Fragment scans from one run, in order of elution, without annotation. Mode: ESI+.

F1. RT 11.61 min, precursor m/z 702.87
51.70 6
131.17 7
158.97 37
161.14 6
226.95 100
345.16 14
362.93 46
430.92 54
431.92 8
473.12 6
498.90 22
566.89 24
634.88 13
702.87 6

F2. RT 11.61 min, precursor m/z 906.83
226.95 100
294.94 17
362.93 36
430.92 11
452.48 33
453.49 16
498.90 10
566.89 10
634.88 47
636.89 14
702.86 15
770.85 24
838.85 14
904.58 10

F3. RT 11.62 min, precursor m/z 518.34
119.09 28
158.97 37
190.98 26
362.93 58
474.46 100
475.48 67
515.37 43
515.38 57
516.41 30
516.51 34
516.70 25
516.73 25
518.35 88
518.56 54

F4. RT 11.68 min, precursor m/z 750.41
226.95 4
693.35 3
709.38 100
710.38 47
711.38 59
712.38 27
713.39 6
746.85 4

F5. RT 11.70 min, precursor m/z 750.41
226.95 6
430.92 5
693.35 4
694.35 4
709.38 100
710.38 45
711.38 63
712.38 22
746.85 3
747.85 7
750.41 4

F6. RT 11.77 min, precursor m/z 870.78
226.62 13
226.95 100
243.95 9
362.93 34
367.17 10
430.91 17
489.29 10
498.90 34
566.88 27
634.88 14
638.36 11
702.86 10
838.82 14
867.56 9

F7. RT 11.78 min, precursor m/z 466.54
172.12 3
214.25 3
226.95 7
227.96 3
258.28 3
265.96 3
279.07 3
294.95 3
375.15 3
430.92 5
431.91 3
466.47 3
466.53 100
466.67 6

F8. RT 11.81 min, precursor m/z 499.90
152.32 4
158.96 27
184.89 5
226.95 100
254.14 4
294.94 7
351.30 4
362.92 17
430.92 12
467.31 5
496.57 8
497.33 5
497.58 5
498.31 8

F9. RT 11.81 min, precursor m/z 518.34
172.11 37
174.96 35
219.18 32
226.95 44
243.93 31
270.32 29
311.92 33
474.46 45
515.47 36
515.54 41
516.36 87
516.52 100
518.34 63
518.52 40

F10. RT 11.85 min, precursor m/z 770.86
158.97 19
226.95 100
227.96 9
228.95 8
362.92 29
362.96 6
430.92 39
498.90 52
499.90 20
566.89 23
634.88 12
635.88 7
702.86 11
704.87 6

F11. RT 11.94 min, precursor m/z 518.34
158.96 14
226.95 26
243.94 12
265.07 13
362.93 13
381.29 15
430.46 12
453.17 13
515.36 37
516.36 27
516.51 100
518.34 30
518.52 17
518.56 29

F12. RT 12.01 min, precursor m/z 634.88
157.00 6
158.96 32
226.95 70
294.94 16
362.93 100
363.93 18
430.91 65
431.92 7
482.52 5
498.90 32
500.91 4
566.88 6
599.40 7
634.88 7

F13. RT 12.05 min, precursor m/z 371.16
256.99 8
286.99 5
306.17 5
351.27 7
369.37 6
371.16 100

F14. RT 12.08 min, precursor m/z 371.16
45.47 6
95.09 7
136.06 6
226.95 8
246.51 5
268.30 7
301.20 6
305.22 5
324.33 8
325.32 5
340.18 7
369.27 7
369.38 13
371.16 100

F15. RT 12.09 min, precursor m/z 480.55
226.95 8
252.88 7
359.60 7
371.16 21
372.16 8
438.50 7
439.16 10
441.13 7
441.30 9
460.79 7
478.49 8
480.31 7
480.51 21
480.55 100

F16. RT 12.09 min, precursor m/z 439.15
172.11 5
254.14 5
355.14 6
357.15 5
371.16 100
372.17 16
373.15 13
374.17 4
389.17 4
408.29 4
436.71 4
437.30 7
439.15 15
439.31 8

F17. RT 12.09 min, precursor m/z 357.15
111.08 4
144.09 4
174.10 3
259.02 4
288.93 8
312.01 4
324.32 4
325.33 5
354.22 4
355.15 8
355.28 20
357.09 4
357.15 100
357.26 42

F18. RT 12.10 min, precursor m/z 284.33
84.28 7
134.11 8
185.12 5
242.42 7
243.05 5
284.22 5
284.33 100
284.67 4

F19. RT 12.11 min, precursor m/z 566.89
158.97 65
226.95 100
227.96 10
268.30 11
282.31 15
294.94 36
296.34 10
298.98 10
362.93 60
430.91 60
430.98 11
530.51 11
532.35 10
532.89 13

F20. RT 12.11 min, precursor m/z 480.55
146.11 4
184.21 4
226.95 4
240.27 4
242.29 4
255.24 4
256.31 4
298.33 4
381.31 4
439.13 6
441.13 7
441.29 4
444.80 4
480.55 100

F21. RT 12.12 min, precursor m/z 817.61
122.10 9
158.96 14
195.10 9
226.95 38
362.93 13
362.99 8
430.91 12
498.89 8
550.57 10
559.43 9
636.47 8
703.90 8
814.58 9
817.61 100

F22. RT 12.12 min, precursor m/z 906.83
127.16 12
226.95 100
227.96 10
362.93 32
363.96 14
430.91 28
498.91 16
499.90 14
566.89 12
634.87 34
702.86 23
770.86 19
838.86 11
906.83 11

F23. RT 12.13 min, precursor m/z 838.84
158.97 19
226.95 100
227.95 7
228.96 10
362.93 14
363.00 6
389.18 5
430.92 25
498.91 12
566.89 26
634.88 15
702.87 29
770.86 12
838.86 5

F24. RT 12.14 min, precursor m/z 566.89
158.97 54
226.95 100
268.31 6
294.94 16
297.33 7
300.33 7
301.23 6
362.93 79
422.88 6
430.91 53
498.91 8
510.56 10
564.60 9
566.60 14

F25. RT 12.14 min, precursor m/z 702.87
48.13 6
158.97 33
226.95 100
295.07 5
362.93 34
362.97 11
422.90 6
430.92 90
463.20 5
498.90 21
566.89 32
623.39 6
634.88 7
702.85 8

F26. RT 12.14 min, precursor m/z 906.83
158.97 13
226.95 100
228.96 8
294.94 13
362.93 37
379.91 8
430.91 15
498.90 13
566.89 22
634.88 19
702.86 20
770.85 18
838.84 10
839.47 8

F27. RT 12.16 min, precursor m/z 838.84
95.51 6
158.97 29
226.95 100
294.94 8
362.93 32
395.18 8
430.91 22
498.90 17
566.89 31
634.87 21
702.86 39
770.86 7
771.86 11
838.57 11

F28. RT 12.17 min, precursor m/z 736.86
158.96 29
226.95 100
227.97 11
290.19 9
326.02 13
327.22 9
362.93 23
424.90 9
430.91 45
498.90 22
566.89 14
634.88 18
734.56 10
735.14 16

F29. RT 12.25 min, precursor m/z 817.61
226.95 21
362.94 9
371.16 15
425.14 9
439.14 7
608.37 7
642.42 19
749.53 9
751.53 7
815.51 37
815.99 9
817.30 9
817.51 18
817.61 100

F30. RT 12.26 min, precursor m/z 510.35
256.27 5
371.16 20
439.15 7
440.15 7
474.82 10
475.32 6
476.79 8
507.30 11
507.32 8
507.80 9
508.55 90
508.58 84
510.34 100
510.55 14

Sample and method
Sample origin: Cyanobacteria
MS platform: maXis
Preparation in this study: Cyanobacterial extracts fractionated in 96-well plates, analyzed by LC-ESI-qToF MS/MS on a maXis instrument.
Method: LC-ESI-qToF MS/MS, maXis
Dataset: Cyanobacteria
